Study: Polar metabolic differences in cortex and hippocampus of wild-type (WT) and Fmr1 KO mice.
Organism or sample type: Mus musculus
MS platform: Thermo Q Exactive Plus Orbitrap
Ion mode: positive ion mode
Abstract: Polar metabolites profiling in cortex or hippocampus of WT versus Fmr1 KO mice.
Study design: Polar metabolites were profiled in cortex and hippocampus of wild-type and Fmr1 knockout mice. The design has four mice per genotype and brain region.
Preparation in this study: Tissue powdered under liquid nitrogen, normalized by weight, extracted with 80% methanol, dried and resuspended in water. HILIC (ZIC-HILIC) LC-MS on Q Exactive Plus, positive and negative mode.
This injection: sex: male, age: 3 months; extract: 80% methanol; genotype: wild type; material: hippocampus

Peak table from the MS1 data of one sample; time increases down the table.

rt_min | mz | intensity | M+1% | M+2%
3.81 | 231.251 | 1.6e5 | - | -
3.81 | 180.088 | 1.6e5 | - | -
3.81 | 111.044 | 1.1e5 | - | -
3.81 | 286.958 | 8.6e4 | - | -
3.81 | 169.069 | 7.3e4 | - | -
3.81 | 186.222 | 4.0e4 | - | -
3.83 | 283.103 | 7.0e4 | - | -
3.83 | 136.074 | 6.4e4 | - | -
3.86 | 279.093 | 5.8e5 | - | -
3.86 | 168.069 | 5.4e5 | - | -
3.86 | 150.055 | 5.1e5 | - | -
3.86 | 284.295 | 4.0e5 | - | -
3.86 | 262.253 | 3.7e5 | - | -
3.86 | 122.097 | 1.4e5 | - | -
3.86 | 153.139 | 1.3e5 | - | -
3.86 | 127.123 | 1.3e5 | - | -
3.86 | 129.048 | 1.2e5 | - | -
3.86 | 167.081 | 1.2e5 | - | -
3.86 | 133.076 | 1.0e5 | - | -
3.86 | 240.232 | 8.4e4 | - | -
3.86 | 124.039 | 8.2e4 | - | -
3.86 | 228.268 | 8.0e4 | - | -
3.86 | 136.112 | 7.2e4 | - | -
3.86 | 182.081 | 7.0e4 | - | -
3.86 | 128.143 | 6.4e4 | - | -
3.86 | 74.098 | 6.1e4 | - | -
3.86 | 343.295 | 5.1e4 | - | -
3.88 | 83.050 | 8.3e4 | - | -
3.88 | 237.196 | 7.5e4 | - | -
3.88 | 286.237 | 6.5e4 | - | -
3.88 | 179.130 | 4.3e4 | - | -
3.90 | 312.130 | 2.0e5 | - | -
3.90 | 209.102 | 7.1e4 | - | -
3.90 | 196.169 | 4.9e4 | - | -
3.93 | 168.065 | 5.3e5 | - | -
3.93 | 259.165 | 1.9e5 | - | -
3.93 | 169.061 | 1.8e5 | - | -
3.93 | 948.326 | 1.4e5 | 48 | -
3.93 | 566.550 | 1.3e5 | - | -
3.93 | 273.070 | 8.6e4 | - | -
3.93 | 241.179 | 7.3e4 | - | -
3.93 | 172.042 | 6.9e4 | - | -
3.93 | 193.122 | 6.0e4 | - | -
3.93 | 86.006 | 5.2e4 | - | -
3.93 | 149.096 | 5.0e4 | - | -
3.93 | 76.076 | 4.5e4 | - | -
3.95 | 119.086 | 4.3e5 | - | -
3.95 | 268.146 | 3.5e5 | - | -
3.95 | 212.104 | 1.4e5 | - | -
3.95 | 213.160 | 1.0e5 | - | -
3.95 | 227.102 | 9.6e4 | - | -
3.95 | 279.101 | 9.2e4 | - | -
3.95 | 141.091 | 7.5e4 | - | -
3.95 | 170.117 | 7.1e4 | - | -
3.95 | 150.115 | 6.2e4 | - | -
3.98 | 268.076 | 3.3e5 | - | -
3.98 | 143.118 | 1.5e5 | - | -
3.98 | 435.166 | 1.4e5 | - | -
3.98 | 126.055 | 1.2e5 | - | -
3.98 | 326.279 | 1.1e5 | - | -
3.98 | 284.961 | 9.2e4 | - | -
3.98 | 183.095 | 9.1e4 | - | -
3.98 | 373.080 | 8.1e4 | - | -
3.98 | 73.028 | 6.0e4 | - | -
4.00 | 268.245 | 1.5e5 | - | -
4.00 | 269.091 | 1.3e5 | - | -
4.00 | 543.186 | 1.3e5 | - | -
4.00 | 134.060 | 1.1e5 | - | -
4.00 | 169.133 | 7.9e4 | - | -
4.00 | 122.060 | 7.9e4 | - | -
4.00 | 93.041 | 5.2e4 | - | -
4.02 | 132.102 | 1.8e5 | - | -
4.02 | 136.067 | 1.8e5 | - | -
4.02 | 242.284 | 9.4e4 | - | -
4.02 | 365.207 | 9.3e4 | - | -
4.05 | 272.096 | 7.2e5 | - | -
4.05 | 90.092 | 5.5e5 | - | -
4.05 | 72.081 | 5.1e5 | - | -
4.05 | 172.112 | 4.9e5 | - | -
4.05 | 114.128 | 4.3e5 | - | -
4.05 | 168.069 | 4.0e5 | - | -
4.05 | 115.087 | 3.3e5 | - | -
4.05 | 73.077 | 3.0e5 | - | -
4.05 | 131.064 | 2.3e5 | - | -
4.05 | 94.065 | 2.0e5 | - | -
4.05 | 259.190 | 2.0e5 | - | -
4.05 | 125.107 | 1.9e5 | - | -
4.05 | 293.104 | 1.9e5 | - | -
4.05 | 112.087 | 1.6e5 | - | -
4.05 | 98.072 | 1.4e5 | - | -
4.05 | 85.076 | 1.3e5 | - | -
4.05 | 180.129 | 1.0e5 | - | -
4.05 | 250.093 | 9.6e4 | - | -
4.05 | 171.145 | 9.1e4 | - | -
4.05 | 164.092 | 6.3e4 | - | -
4.07 | 194.084 | 7.2e5 | - | -
4.07 | 294.100 | 6.0e5 | - | -
4.07 | 372.077 | 5.9e5 | - | -
4.07 | 119.035 | 4.6e5 | - | -
4.07 | 119.090 | 3.9e5 | - | -
4.07 | 144.102 | 2.2e5 | - | -
4.07 | 101.060 | 1.5e5 | - | -
4.07 | 178.072 | 7.5e4 | - | -
4.07 | 136.075 | 6.4e4 | - | -
4.10 | 480.195 | 3.3e5 | - | -
4.10 | 271.598 | 2.3e5 | - | -
4.10 | 371.081 | 1.8e5 | - | -
4.10 | 172.169 | 1.1e5 | - | -
4.10 | 357.213 | 8.9e4 | - | -
4.10 | 134.118 | 7.4e4 | - | -
4.10 | 256.118 | 6.9e4 | - | -
4.12 | 109.051 | 9.5e4 | - | -
4.12 | 274.165 | 9.3e4 | - | -
4.12 | 200.237 | 8.7e4 | - | -
4.12 | 179.120 | 7.4e4 | - | -
4.12 | 196.133 | 6.7e4 | - | -
4.14 | 268.132 | 2.7e5 | - | -
4.17 | 268.080 | 3.2e5 | - | -
4.17 | 489.212 | 2.6e5 | 27 | -
4.17 | 170.081 | 2.1e5 | - | -
4.17 | 269.160 | 1.4e5 | - | -
4.17 | 122.097 | 8.3e4 | - | -
4.17 | 295.104 | 8.0e4 | - | -
4.17 | 88.078 | 7.0e4 | - | -
4.19 | 268.123 | 6.7e5 | - | -
4.19 | 495.200 | 3.6e5 | - | -
4.19 | 276.180 | 2.4e5 | - | -
4.19 | 272.598 | 1.9e5 | - | -
4.19 | 325.125 | 8.7e4 | - | -
4.19 | 728.602 | 7.0e4 | - | -
4.19 | 79.022 | 6.5e4 | - | -
4.22 | 222.116 | 4.2e5 | - | -
4.22 | 257.113 | 1.5e5 | - | -
4.22 | 99.092 | 9.3e4 | - | -
4.22 | 128.107 | 9.0e4 | - | -
4.22 | 790.557 | 7.8e4 | - | -
4.22 | 494.204 | 6.6e4 | - | -
4.22 | 129.048 | 5.7e4 | - | -
4.24 | 260.160 | 2.9e5 | - | -
4.24 | 210.196 | 2.3e5 | - | -
4.24 | 81.045 | 1.8e5 | - | -
4.24 | 268.140 | 1.7e5 | - | -
4.24 | 136.055 | 1.4e5 | - | -
4.24 | 268.051 | 9.5e4 | - | -
4.24 | 136.076 | 9.3e4 | - | -
4.24 | 113.110 | 7.3e4 | - | -
4.26 | 160.133 | 3.4e5 | - | -
4.26 | 74.061 | 2.7e5 | - | -
4.26 | 355.136 | 1.3e5 | - | -
4.26 | 82.066 | 5.3e4 | - | -
4.29 | 219.134 | 3.7e5 | 16 | -
4.29 | 172.097 | 2.3e5 | - | -
4.29 | 268.060 | 2.2e5 | - | -
4.29 | 258.108 | 1.1e5 | - | -
4.29 | 156.102 | 1.0e5 | - | -
4.29 | 99.056 | 1.0e5 | - | -
4.29 | 310.176 | 9.4e4 | - | -
4.29 | 140.011 | 9.0e4 | - | -
4.29 | 126.091 | 7.8e4 | - | -
4.29 | 139.075 | 7.1e4 | - | -
4.29 | 734.567 | 7.0e4 | - | -
4.29 | 496.203 | 4.7e4 | - | -
4.31 | 159.065 | 1.0e5 | - | -
4.31 | 213.123 | 8.7e4 | - | -
4.31 | 116.062 | 7.8e4 | - | -
4.34 | 139.050 | 6.4e5 | 10 | -
4.34 | 91.055 | 5.2e5 | 13 | -
4.34 | 126.066 | 4.5e5 | - | -
4.34 | 284.196 | 2.1e5 | - | -
4.34 | 230.138 | 1.6e5 | - | -
4.34 | 114.055 | 1.1e5 | - | -
4.34 | 206.081 | 1.1e5 | - | -
4.34 | 268.244 | 1.0e5 | - | -
4.34 | 215.094 | 5.4e4 | - | -
4.34 | 215.102 | 4.6e4 | - | -
4.34 | 222.148 | 4.0e4 | - | -
4.36 | 139.123 | 7.3e5 | - | -
4.36 | 112.051 | 4.3e5 | - | -
4.36 | 162.112 | 2.1e5 | - | -
4.36 | 217.118 | 1.7e5 | - | -
4.36 | 109.101 | 8.3e4 | - | -
4.36 | 103.054 | 7.9e4 | - | -
4.38 | 134.027 | 5.6e5 | - | -
4.38 | 136.056 | 1.9e5 | - | -
4.38 | 112.112 | 1.1e5 | - | -
4.38 | 274.165 | 7.9e4 | - | -
4.38 | 258.243 | 7.9e4 | - | -
4.38 | 339.264 | 6.3e4 | - | -
4.38 | 136.046 | 5.2e4 | - | -
4.38 | 531.350 | 4.4e4 | - | -
4.41 | 88.022 | 6.1e5 | - | -
4.41 | 137.059 | 5.6e5 | - | -
4.41 | 91.029 | 1.0e5 | - | -
4.41 | 119.049 | 1.0e5 | - | -
4.41 | 242.113 | 7.2e4 | - | -
4.41 | 228.104 | 6.7e4 | - | -
4.41 | 179.130 | 5.8e4 | - | -
4.41 | 179.120 | 5.7e4 | - | -
4.41 | 347.149 | 4.1e4 | - | -
4.41 | 153.091 | 3.9e4 | - | -
4.43 | 220.129 | 3.1e5 | - | -
4.43 | 114.070 | 1.3e5 | - | -
4.43 | 191.164 | 7.3e4 | - | -
4.43 | 664.456 | 6.7e4 | - | -
4.43 | 324.216 | 6.4e4 | - | -
4.43 | 219.174 | 6.2e4 | - | -
4.46 | 72.081 | 5.0e5 | - | -
4.46 | 191.048 | 2.9e5 | - | -
4.46 | 128.954 | 1.1e5 | - | -
4.46 | 218.149 | 9.9e4 | - | -
4.46 | 275.095 | 8.5e4 | - | -
4.46 | 143.081 | 5.2e4 | - | -
4.46 | 193.122 | 5.0e4 | - | -
4.46 | 122.071 | 4.9e4 | - | -
4.48 | 222.122 | 3.7e5 | - | -
4.48 | 324.091 | 2.1e5 | - | -
4.48 | 271.092 | 2.0e5 | - | -
4.48 | 355.172 | 7.7e4 | - | -
4.48 | 178.131 | 7.2e4 | - | -
4.48 | 486.293 | 6.2e4 | - | -
4.48 | 338.341 | 5.9e4 | - | -
4.48 | 124.112 | 5.6e4 | - | -
4.48 | 301.281 | 5.5e4 | - | -
4.50 | 139.123 | 7.7e5 | 13 | -
4.50 | 220.109 | 3.1e5 | - | -
4.50 | 215.139 | 2.1e5 | - | -
4.50 | 136.058 | 2.0e5 | - | -
4.50 | 146.081 | 1.3e5 | - | -
4.50 | 152.057 | 6.7e4 | - | -
4.50 | 116.034 | 6.2e4 | - | -
4.50 | 220.085 | 5.2e4 | - | -
4.50 | 333.147 | 4.3e4 | - | -
4.53 | 103.956 | 5.2e5 | - | -
4.53 | 103.054 | 4.8e5 | - | -
4.53 | 224.914 | 4.5e5 | - | -
4.53 | 226.912 | 3.2e5 | - | -
4.53 | 246.114 | 2.9e5 | - | -
4.53 | 105.954 | 2.5e5 | - | -
4.53 | 172.112 | 2.2e5 | - | -
4.53 | 200.184 | 2.1e5 | - | -
4.53 | 198.128 | 8.2e4 | - | -
4.53 | 172.133 | 7.8e4 | - | -
4.53 | 298.096 | 7.7e4 | - | -
4.53 | 130.123 | 7.4e4 | - | -
4.53 | 105.074 | 6.8e4 | - | -
4.53 | 127.123 | 6.5e4 | - | -
4.53 | 115.095 | 6.5e4 | - | -
4.53 | 420.331 | 6.4e4 | - | -
4.53 | 355.412 | 5.7e4 | - | -
4.53 | 251.200 | 4.8e4 | - | -
4.55 | 530.529 | 6.3e5 | 44 | -
4.55 | 183.186 | 4.0e5 | - | -
4.55 | 264.268 | 3.2e5 | - | -
4.55 | 157.170 | 2.7e5 | - | -
4.55 | 85.029 | 1.5e5 | - | -
4.55 | 182.048 | 1.2e5 | - | -
4.55 | 528.513 | 9.3e4 | - | -
4.55 | 153.139 | 8.4e4 | - | -
4.55 | 183.095 | 7.8e4 | - | -
4.55 | 549.543 | 7.7e4 | - | -
4.55 | 328.150 | 7.4e4 | - | -
4.55 | 213.138 | 7.0e4 | - | -
4.55 | 257.077 | 6.9e4 | - | -
4.55 | 280.096 | 6.7e4 | - | -
4.55 | 172.146 | 5.4e4 | - | -
4.55 | 171.117 | 5.3e4 | - | -
4.55 | 187.107 | 4.6e4 | - | -
4.55 | 167.154 | 4.1e4 | - | -
4.58 | 118.065 | 3.5e5 | - | -
4.58 | 258.074 | 2.2e5 | - | -
4.58 | 116.107 | 1.3e5 | - | -
4.58 | 174.112 | 1.1e5 | - | -
4.58 | 218.149 | 9.7e4 | - | -
4.58 | 369.149 | 8.7e4 | - | -
4.58 | 659.239 | 8.1e4 | - | -
4.58 | 708.509 | 7.9e4 | - | -
4.58 | 148.043 | 5.3e4 | - | -
4.60 | 114.091 | 6.0e5 | - | -
4.60 | 255.206 | 1.8e5 | - | -
4.60 | 237.196 | 7.7e4 | - | -
4.60 | 82.014 | 6.0e4 | - | -
4.62 | 115.087 | 5.4e5 | - | -
4.62 | 181.064 | 1.7e5 | - | -
4.62 | 333.176 | 1.5e5 | - | -
4.65 | 90.055 | 5.3e5 | - | -
4.65 | 148.060 | 7.7e4 | - | -
4.65 | 253.227 | 7.6e4 | - | -
4.67 | 227.125 | 5.9e5 | - | -
4.67 | 221.116 | 1.4e5 | - | -
4.67 | 360.212 | 5.0e4 | - | -
4.67 | 191.110 | 4.1e4 | - | -
4.70 | 114.062 | 3.7e5 | - | -
4.70 | 325.154 | 2.2e5 | - | -
4.70 | 120.075 | 1.2e5 | - | -
4.70 | 140.070 | 9.7e4 | - | -
4.70 | 210.050 | 8.8e4 | - | -
4.72 | 245.149 | 7.4e5 | - | -
4.72 | 115.063 | 6.2e5 | - | -
4.72 | 182.165 | 1.8e5 | - | -
4.72 | 146.117 | 1.4e5 | - | -
4.72 | 136.048 | 1.2e5 | - | -
4.72 | 113.060 | 8.7e4 | - | -
4.72 | 200.092 | 7.9e4 | - | -
4.72 | 282.073 | 7.7e4 | - | -
4.72 | 114.058 | 7.2e4 | - | -
4.72 | 127.087 | 6.3e4 | - | -
4.74 | 530.529 | 4.5e5 | - | -
4.74 | 144.065 | 4.4e5 | - | -
4.74 | 298.114 | 2.5e5 | - | -
4.74 | 120.076 | 2.4e5 | - | -
4.74 | 137.107 | 1.7e5 | - | -
4.74 | 784.398 | 1.4e5 | 106 | -
4.74 | 182.190 | 1.2e5 | - | -
4.74 | 226.082 | 9.5e4 | - | -
4.74 | 114.074 | 9.4e4 | - | -
4.74 | 311.127 | 7.0e4 | - | -
4.74 | 237.087 | 6.7e4 | - | -
4.74 | 200.143 | 6.1e4 | - | -
4.77 | 114.091 | 5.7e5 | - | -
4.77 | 166.078 | 2.3e5 | - | -
4.77 | 204.087 | 1.2e5 | - | -
4.77 | 100.040 | 1.0e5 | - | -
4.77 | 212.105 | 9.2e4 | - | -
4.77 | 192.102 | 8.7e4 | - | -
4.77 | 79.055 | 7.7e4 | - | -
4.77 | 383.217 | 7.3e4 | - | -
4.77 | 190.014 | 7.2e4 | - | -
4.77 | 215.094 | 6.8e4 | - | -
4.79 | 138.055 | 6.5e5 | 11 | -
4.79 | 178.053 | 3.6e5 | - | -
4.79 | 107.049 | 3.4e5 | - | -
4.79 | 276.126 | 2.9e5 | - | -
4.79 | 138.102 | 2.3e5 | - | -
4.79 | 181.053 | 2.2e5 | - | -
4.79 | 143.118 | 1.6e5 | - | -
4.79 | 238.107 | 1.1e5 | - | -
4.79 | 286.958 | 1.1e5 | - | -
4.79 | 101.108 | 1.1e5 | - | -
4.79 | 131.064 | 1.1e5 | - | -
4.79 | 168.032 | 9.7e4 | - | -
4.79 | 85.051 | 8.9e4 | - | -
4.79 | 83.086 | 8.0e4 | - | -
4.79 | 124.039 | 7.7e4 | - | -
4.79 | 279.080 | 6.2e4 | - | -
4.79 | 400.243 | 5.4e4 | - | -
4.79 | 150.091 | 5.2e4 | - | -
4.82 | 166.079 | 3.1e5 | - | -
4.82 | 166.080 | 2.2e5 | - | -
4.82 | 117.102 | 2.1e5 | - | -
4.82 | 167.083 | 1.6e5 | - | -
4.82 | 186.076 | 1.3e5 | - | -
4.82 | 346.160 | 1.0e5 | - | -
4.82 | 163.042 | 9.0e4 | - | -
4.82 | 166.098 | 9.0e4 | - | -
4.82 | 120.088 | 8.5e4 | - | -
4.82 | 454.119 | 7.0e4 | - | -
4.82 | 175.131 | 6.8e4 | - | -
4.82 | 109.076 | 6.2e4 | - | -
4.82 | 732.608 | 6.1e4 | - | -
4.82 | 121.065 | 6.0e4 | - | -
4.82 | 225.196 | 5.8e4 | - | -
4.82 | 166.123 | 5.4e4 | - | -
4.82 | 82.066 | 4.8e4 | - | -
4.82 | 305.014 | 3.8e4 | - | -
4.84 | 86.060 | 6.6e5 | - | -
4.84 | 91.055 | 6.2e5 | - | -
4.84 | 72.081 | 5.8e5 | - | -
4.84 | 149.060 | 5.7e5 | 11 | -
4.84 | 269.101 | 3.7e5 | - | -
4.84 | 168.069 | 2.7e5 | - | -
4.84 | 479.191 | 2.7e5 | - | -
4.84 | 271.143 | 2.4e5 | - | -
4.84 | 98.072 | 1.4e5 | - | -
4.84 | 246.153 | 1.1e5 | - | -
4.84 | 280.162 | 1.1e5 | - | -
4.84 | 222.116 | 9.8e4 | - | -
4.84 | 313.175 | 9.7e4 | - | -
4.84 | 105.070 | 8.7e4 | - | -
4.84 | 252.048 | 8.2e4 | - | -
4.84 | 180.102 | 8.0e4 | - | -
4.84 | 664.456 | 8.0e4 | - | -
4.84 | 154.086 | 7.5e4 | - | -
4.84 | 176.092 | 7.4e4 | - | -
4.84 | 210.112 | 7.3e4 | - | -
4.84 | 200.128 | 7.1e4 | - | -
4.84 | 170.117 | 7.0e4 | - | -
4.84 | 192.138 | 6.6e4 | - | -
4.84 | 77.039 | 6.1e4 | - | -
4.84 | 125.060 | 5.7e4 | - | -
4.84 | 280.096 | 5.5e4 | - | -
4.84 | 81.070 | 5.3e4 | - | -
4.84 | 98.986 | 4.9e4 | - | -
4.86 | 131.049 | 6.7e5 | 12 | -
4.86 | 245.077 | 2.4e5 | - | -
4.86 | 255.145 | 1.9e5 | - | -
4.86 | 121.078 | 1.7e5 | - | -
4.86 | 190.086 | 1.7e5 | - | -
4.86 | 231.170 | 1.5e5 | - | -
4.86 | 267.058 | 1.2e5 | - | -
4.86 | 102.047 | 1.2e5 | - | -
